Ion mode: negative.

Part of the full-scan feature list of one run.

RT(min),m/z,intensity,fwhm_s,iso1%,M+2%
17.39,197.810,7.3e0,4,-,-
17.40,132.871,2.1e1,5,-,-
17.40,915.679,1.6e1,4,-,-
17.40,102.937,1.5e1,4,-,-
17.40,1002.249,8.1e0,3,-,-
17.41,684.515,3.4e1,19,71,-
17.42,695.542,3.7e1,5,-,-
17.42,118.901,2.3e1,5,-,-
17.42,573.186,1.3e1,5,-,-
17.42,439.410,6.9e0,5,-,-
17.43,485.290,4.5e1,6,-,-
17.43,120.898,1.1e1,4,-,-
17.43,145.924,7.1e0,6,-,-
17.43,527.446,6.1e0,6,-,-
17.43,160.839,5.1e0,5,-,-
17.44,325.189,2.0e1,3,-,-
17.44,178.839,8.1e0,3,-,-
17.44,180.852,4.2e0,4,-,-
17.44,218.827,2.3e1,9,-,-
17.44,236.817,1.5e1,5,-,-
17.44,368.978,1.2e1,7,-,-
17.44,137.895,1.0e1,2,-,-
17.44,395.260,8.0e0,4,-,-
17.44,438.332,6.1e0,6,-,-
17.45,452.338,2.2e1,7,-,-
17.46,790.475,6.1e0,3,-,-
17.47,101.933,4.4e1,26,-,-
17.47,667.511,4.0e1,6,43,-
17.47,425.112,1.0e1,3,-,-
17.47,125.902,1.0e1,4,-,-
17.47,169.879,6.1e0,6,-,-
17.48,132.868,2.2e1,5,-,-
17.48,339.214,1.4e1,3,-,-
17.48,773.504,8.4e0,5,-,-
17.49,747.477,3.1e1,4,-,-
17.49,174.970,1.5e1,4,-,-
17.50,667.520,4.2e1,8,-,-
17.50,763.561,2.0e1,7,67,-
17.50,118.933,8.7e0,8,-,-
17.50,409.267,6.4e0,4,-,-
17.50,235.828,1.8e1,5,-,-
17.51,201.860,2.7e1,5,-,-
17.51,330.891,9.1e0,3,-,-
17.52,481.340,4.6e1,4,-,-
17.52,1002.252,9.3e0,4,-,-
17.53,325.188,2.3e1,4,-,-
17.53,437.349,2.1e1,2,-,-
17.53,926.235,1.9e1,6,-,-
17.54,118.902,2.0e1,5,-,-
17.54,821.570,7.1e0,3,-,-
17.55,805.629,2.1e1,4,-,-
17.55,709.548,1.4e1,5,-,-
17.55,737.585,1.4e1,4,-,-
17.55,931.686,8.1e0,5,-,-
17.56,647.544,3.7e1,5,-,-
17.56,667.523,2.7e1,2,-,-
17.56,572.441,1.9e1,6,-,-
17.56,925.239,1.8e1,3,-,-
17.56,174.974,1.7e1,6,-,-
17.56,653.504,1.6e1,5,-,-
17.57,339.208,1.9e1,5,-,-
17.57,139.949,7.1e0,4,-,-
17.58,485.284,4.1e1,14,-,-
17.58,125.927,2.5e1,6,-,-
17.58,127.900,1.7e1,4,-,-
17.58,573.180,8.1e0,4,-,-
17.58,142.932,6.1e0,3,-,-
17.59,225.803,4.7e1,6,-,-
17.59,695.539,4.4e1,6,-,-
17.59,221.804,4.2e1,6,-,-
17.59,216.838,3.8e1,6,-,-
17.59,314.739,2.9e1,4,-,-
17.59,572.432,1.9e1,4,-,-
17.60,325.187,2.0e1,7,-,-
17.61,198.837,2.3e1,6,-,-
17.62,686.521,2.7e1,7,-,-
17.62,707.500,1.5e1,5,-,-
17.63,806.622,1.3e1,3,-,-
17.63,102.956,1.1e1,6,-,-
17.64,136.863,2.5e1,12,-,-
17.64,925.234,1.9e1,2,-,-
17.64,706.494,1.2e1,5,-,-
17.64,831.487,7.1e0,4,-,-
17.65,174.969,1.1e1,3,-,-
17.65,931.663,8.1e0,3,-,-
17.67,473.267,2.7e1,7,-,-
17.67,684.502,2.7e1,7,-,-
17.67,613.435,2.3e1,3,-,-
17.67,482.335,1.2e1,3,-,-
17.68,713.522,2.2e1,5,-,-
17.68,696.513,1.2e1,4,-,-
17.68,749.476,8.1e0,5,-,-
17.69,263.168,1.9e1,6,-,-
17.70,647.535,3.2e1,8,-,-
17.71,139.946,1.0e1,10,-,-
17.71,119.951,6.5e0,6,-,-
17.72,694.538,3.0e1,3,-,-
17.72,390.913,2.0e1,6,-,-
17.72,705.485,1.3e1,4,-,-
17.72,710.557,1.2e1,5,-,-
17.72,293.178,1.2e1,6,-,-
17.73,200.859,4.6e1,7,-,-
17.73,135.897,2.6e1,14,-,-
17.73,572.422,1.9e1,4,-,-
17.73,265.149,1.5e1,5,-,-
17.74,117.923,4.6e1,4,-,-
17.74,745.480,2.2e1,4,-,-
17.74,452.337,1.8e1,5,-,-
17.75,695.536,3.3e1,6,-,-
17.75,1198.967,1.0e1,5,-,-
17.75,718.957,7.1e0,3,-,-
17.76,613.419,4.0e1,4,-,-
17.76,614.430,2.3e1,2,-,-
17.76,749.492,1.5e1,3,-,-
17.76,735.561,1.5e1,4,-,-
17.77,466.345,1.8e1,4,-,-
17.77,293.185,9.1e0,4,-,-
17.77,182.991,1.3e1,4,-,-
17.77,648.552,1.3e1,4,-,-
17.78,901.682,1.4e1,4,-,-
17.85,129.872,3.3e1,2,-,-
17.88,233.785,4.7e1,4,-,-
17.88,394.701,3.6e1,5,-,-
17.90,242.798,2.3e1,4,-,-
17.91,172.869,4.7e1,5,-,-
17.91,103.921,3.3e1,14,-,-
17.91,115.919,2.4e1,4,-,-
17.91,780.521,2.1e1,4,-,-
17.91,205.844,2.0e1,4,-,-
17.91,165.844,1.9e1,3,-,-
17.92,562.678,3.5e1,3,-,-
17.93,135.903,3.8e1,7,-,-
17.93,252.836,3.7e1,8,-,-
17.93,632.635,2.7e1,7,-,-
17.93,753.556,2.5e1,3,-,-
17.93,445.740,1.6e1,3,-,-
17.93,745.524,1.5e1,3,-,-
17.94,136.874,3.2e1,4,-,-
17.94,650.641,3.1e1,9,-,-
17.94,433.724,2.8e1,5,-,-
17.94,369.763,2.5e1,5,-,-
17.94,391.794,2.0e1,5,-,-
17.94,651.626,2.0e1,5,-,-
17.94,387.796,1.3e1,5,-,-
17.94,101.945,1.1e1,7,-,-
17.94,183.016,1.0e1,4,-,-
17.94,420.786,4.4e1,8,-,-
17.94,174.873,4.3e1,4,-,-
17.94,642.632,3.9e1,6,-,-
17.94,138.906,3.3e1,5,-,-
17.94,332.806,2.4e1,8,-,-
17.94,254.833,1.9e1,6,-,-
17.94,613.725,1.9e1,4,-,-
17.94,171.879,1.8e1,3,-,-
17.94,610.622,1.7e1,4,-,-
17.95,182.898,4.3e1,5,-,-
17.95,379.781,3.9e1,3,-,-
17.95,788.573,3.7e1,6,-,-
17.95,566.698,3.3e1,3,-,-
17.95,260.864,2.2e1,6,-,-
17.95,129.936,1.6e1,5,-,-
17.96,654.656,4.8e1,6,-,-
17.96,515.695,3.8e1,5,-,-
17.96,759.589,3.5e1,4,-,-
17.96,290.804,2.6e1,6,-,-
17.96,571.716,2.5e1,4,-,-
17.96,582.712,2.4e1,5,-,-
17.96,661.622,2.4e1,4,-,-
17.96,798.551,2.3e1,7,-,-
17.96,784.575,2.3e1,6,-,-
17.96,255.839,1.9e1,5,-,-
17.96,145.878,1.3e1,6,-,-
17.97,137.010,3.4e1,7,-,-
17.97,706.613,3.3e1,6,-,-
17.97,798.567,2.5e1,6,-,-
17.98,757.578,2.4e1,5,-,-
17.98,422.790,2.4e1,3,-,-
17.98,578.702,2.4e1,4,-,-
17.98,708.602,2.0e1,6,-,-
17.98,756.572,1.6e1,4,-,-
17.98,245.802,1.4e1,6,-,-
17.98,831.488,1.2e1,5,-,-
17.99,347.797,2.8e1,4,-,-
17.99,129.884,2.5e1,4,-,-
17.99,162.935,1.8e1,7,-,-
17.99,117.934,1.8e1,8,-,-
17.99,554.704,3.2e1,4,-,-
17.99,172.877,3.1e1,4,-,-
17.99,800.589,2.5e1,4,-,-
17.99,535.720,2.4e1,11,-,-
17.99,512.715,2.0e1,4,-,-
17.99,497.722,1.7e1,5,-,-
17.99,447.728,1.7e1,4,-,-
18.00,145.930,4.7e1,16,-,-
18.00,613.693,3.3e1,6,-,-
18.00,703.622,3.0e1,4,-,-
18.00,572.711,2.5e1,3,-,-
18.00,254.828,1.7e1,3,-,-
18.00,655.620,1.6e1,4,-,-
18.01,714.631,2.9e1,7,-,-
18.01,305.858,2.3e1,7,-,-
18.01,556.690,1.9e1,5,-,-
18.01,146.889,1.7e1,5,-,-
18.01,802.561,1.6e1,6,-,-
18.01,136.870,1.1e1,3,-,-
18.02,364.801,4.4e1,5,-,-
18.02,379.792,4.1e1,5,-,-
18.02,568.711,3.3e1,4,-,-
18.02,435.722,2.9e1,5,-,-
18.03,537.719,4.2e1,10,-,-
18.03,566.716,3.1e1,7,-,-
18.03,688.635,1.4e1,4,-,-
18.03,540.706,1.2e1,5,-,-
18.04,261.863,2.5e1,6,-,-
18.04,377.791,2.3e1,6,-,-
18.04,749.535,1.4e1,3,-,-
18.05,654.640,3.8e1,3,-,-
18.05,637.659,8.1e0,5,-,-
18.05,638.658,3.0e1,5,-,-
18.05,755.579,2.6e1,7,-,-
18.05,190.875,2.1e1,12,-,-
18.05,365.821,8.1e0,3,-,-
18.06,615.709,4.4e1,10,-,-
18.06,710.580,1.7e1,4,-,-
18.06,354.775,1.6e1,5,-,-
18.06,376.801,1.5e1,3,-,-
18.06,794.533,1.2e1,5,-,-
18.07,305.861,1.7e1,5,-,-
18.07,599.716,1.4e1,4,-,-
18.07,118.945,1.3e1,5,-,-
18.07,162.932,1.2e1,5,-,-
18.08,703.630,2.3e1,6,-,-
18.08,421.798,1.7e1,4,-,-
18.08,720.624,1.5e1,5,-,-
18.08,722.633,1.5e1,3,-,-
18.09,362.799,1.8e1,4,-,-
18.09,101.946,1.6e1,4,-,-
18.09,319.798,1.5e1,4,-,-
18.09,303.873,9.5e0,2,-,-
18.10,424.785,3.9e1,6,-,-
18.10,724.595,1.8e1,3,-,-
18.10,254.828,9.1e0,3,-,-
18.11,379.788,3.7e1,6,-,-
18.11,671.636,3.1e1,8,-,-
18.11,716.633,2.7e1,3,-,-
18.11,572.737,1.6e1,5,-,-
18.11,183.020,1.5e1,7,-,-
18.11,771.577,1.2e1,3,-,-
18.11,320.807,1.1e1,3,-,-
18.11,103.953,8.1e0,4,-,-
18.11,118.997,5.1e0,4,-,-
18.12,260.867,1.4e1,5,-,-
18.12,100.957,1.3e1,5,-,-
18.14,172.877,1.9e1,5,-,-
18.14,270.868,1.2e1,5,-,-
18.14,740.580,6.1e0,5,-,-
18.15,541.717,3.5e1,10,-,-
18.15,761.631,1.7e1,8,-,-
18.16,654.662,1.8e1,4,-,-
18.16,521.719,1.8e1,2,-,-
18.16,625.627,1.1e1,4,-,-
18.16,188.937,9.1e0,3,-,-
18.16,469.779,3.7e1,6,-,-
18.16,416.795,1.4e1,3,-,-
18.17,336.804,1.8e1,6,-,-
18.17,572.707,1.3e1,4,-,-
18.17,456.767,1.0e1,3,-,-
18.17,406.732,6.3e0,4,-,-
18.17,145.877,6.1e0,9,-,-
18.17,191.935,6.1e0,6,-,-
18.18,554.712,1.7e1,6,-,-
18.18,235.932,8.1e0,4,-,-
18.18,522.728,7.3e0,4,-,-
18.18,860.549,6.1e0,5,-,-
18.18,129.935,6.1e0,3,-,-
18.19,216.882,9.8e0,5,-,-
18.19,128.934,6.1e0,3,-,-
18.20,289.801,8.6e0,7,-,-
18.21,101.942,1.4e1,5,-,-
18.21,260.862,1.1e1,5,-,-
18.21,420.786,2.8e1,6,-,-
18.21,144.946,1.2e1,3,-,-
18.21,159.892,1.1e1,5,-,-
18.21,230.869,9.1e0,6,-,-
18.21,103.950,7.1e0,5,-,-
18.21,482.788,6.1e0,5,-,-
18.22,152.900,2.9e1,3,-,-
18.23,145.934,2.5e1,11,-,-
18.23,188.933,9.1e0,4,-,-
18.23,162.982,8.9e0,6,-,-
18.24,611.709,9.9e0,4,-,-
18.25,174.878,3.4e1,5,-,-
18.25,672.633,1.2e1,3,-,-
18.26,101.938,1.2e1,3,-,-
18.26,621.685,4.1e0,4,-,-
18.27,512.751,9.1e0,4,-,-
18.27,103.926,1.4e1,5,-,-
18.27,391.778,6.5e0,4,-,-
18.28,215.864,1.0e1,3,-,-
18.28,134.986,8.1e0,3,-,-
18.28,117.939,7.1e0,6,-,-
18.28,568.644,5.1e0,6,-,-
18.28,118.942,5.1e0,5,-,-
18.29,217.863,4.7e1,7,-,-
18.29,687.640,8.0e0,6,-,-
18.30,218.870,3.0e1,3,-,-
18.30,105.936,9.1e0,7,-,-
18.30,180.898,7.1e0,4,-,-
18.30,115.923,6.2e0,6,-,-
18.31,496.722,1.7e1,4,-,-
18.31,332.801,1.0e1,5,-,-
18.32,262.863,4.7e1,5,-,-
18.32,174.879,3.0e1,9,-,-
18.32,152.898,2.5e1,9,-,-
18.32,116.932,1.5e1,7,-,-
18.32,160.888,1.2e1,4,-,-
18.32,171.879,9.1e0,4,-,-
18.32,440.814,7.1e0,6,-,-
18.32,568.686,7.0e0,4,-,-
18.32,346.785,8.1e0,3,-,-
18.33,218.862,2.5e1,3,-,-
18.35,105.933,9.1e0,4,-,-
18.35,134.990,7.1e0,5,-,-
18.35,376.800,3.0e0,4,-,-
18.36,298.826,5.1e0,3,-,-
18.37,352.847,2.1e1,5,-,-
18.37,533.717,1.2e1,7,-,-
18.37,115.912,4.1e0,3,-,-
18.38,525.725,1.4e1,3,-,-
18.38,716.637,9.1e0,4,-,-
18.38,616.714,7.1e0,3,-,-
18.38,117.934,4.2e0,6,-,-
18.38,171.874,8.1e0,5,-,-
18.38,216.828,7.1e0,7,-,-
18.39,162.893,1.7e1,9,-,-
18.39,364.796,1.5e1,5,-,-
18.39,358.813,3.3e0,6,-,-
18.40,262.859,3.0e1,5,-,-
18.40,557.692,5.1e0,4,-,-
18.41,263.866,3.2e1,13,-,-
18.41,128.931,5.1e0,7,-,-
18.42,625.658,4.1e0,3,-,-
18.42,101.930,3.6e0,4,-,-
18.43,583.754,3.0e0,5,-,-
18.43,156.895,1.3e1,5,-,-
18.43,160.893,1.1e1,3,-,-
18.43,150.915,7.1e0,4,-,-
18.43,134.866,6.1e0,8,-,-
18.43,135.905,3.0e0,4,-,-
18.44,262.862,3.2e1,5,-,-
18.44,673.622,8.1e0,2,-,-
18.44,305.861,8.1e0,4,-,-
18.44,387.810,6.1e0,3,-,-
18.45,162.983,1.6e1,3,-,-
18.46,218.874,2.5e1,7,-,-
18.46,145.935,1.9e1,9,-,-
18.46,152.899,1.7e1,5,-,-
18.46,726.583,5.1e0,5,-,-
18.46,743.603,2.0e0,5,-,-
18.46,645.590,2.0e0,5,-,-
18.47,183.014,1.6e1,4,-,-
18.47,142.939,7.1e0,3,-,-
18.47,532.680,3.0e0,4,-,-
18.48,523.734,5.1e0,4,-,-
18.48,456.757,6.1e0,3,-,-
18.48,115.917,5.1e0,7,-,-
18.48,576.693,4.1e0,3,-,-
18.48,512.756,4.1e0,4,-,-
18.48,612.615,3.5e0,4,-,-
18.50,134.986,1.1e1,6,-,-
18.51,137.012,4.3e1,5,-,-
18.51,294.836,7.1e0,4,-,-
18.51,640.692,2.0e0,4,-,-
18.52,103.922,1.5e1,29,-,-
18.52,116.928,1.5e1,11,-,-
18.52,101.943,7.8e0,4,-,-
18.52,128.929,4.1e0,4,-,-
18.52,130.948,2.0e0,6,-,-
18.53,183.014,1.6e1,6,-,-
18.53,150.912,9.1e0,3,-,-
18.53,180.897,7.7e0,3,-,-
18.53,378.775,4.1e0,4,-,-
18.54,570.710,1.2e1,7,-,-
18.54,192.923,2.0e0,4,-,-
18.54,634.654,5.1e0,3,-,-
18.55,115.921,5.6e0,5,-,-
18.55,344.861,5.1e0,5,-,-
18.55,118.996,5.1e0,4,-,-
18.55,346.813,4.1e0,5,-,-
18.55,642.654,4.1e0,4,-,-
18.56,159.894,1.1e1,19,-,-
18.56,100.929,8.1e0,14,-,-
18.56,427.769,5.1e0,4,-,-
18.56,165.904,4.1e0,6,-,-
18.56,576.648,2.0e0,3,-,-
18.57,147.884,4.1e0,7,-,-
18.57,306.852,2.0e0,6,-,-
18.58,304.823,4.1e0,4,-,-
18.58,205.860,3.0e0,3,-,-
18.59,206.976,1.5e1,7,-,-
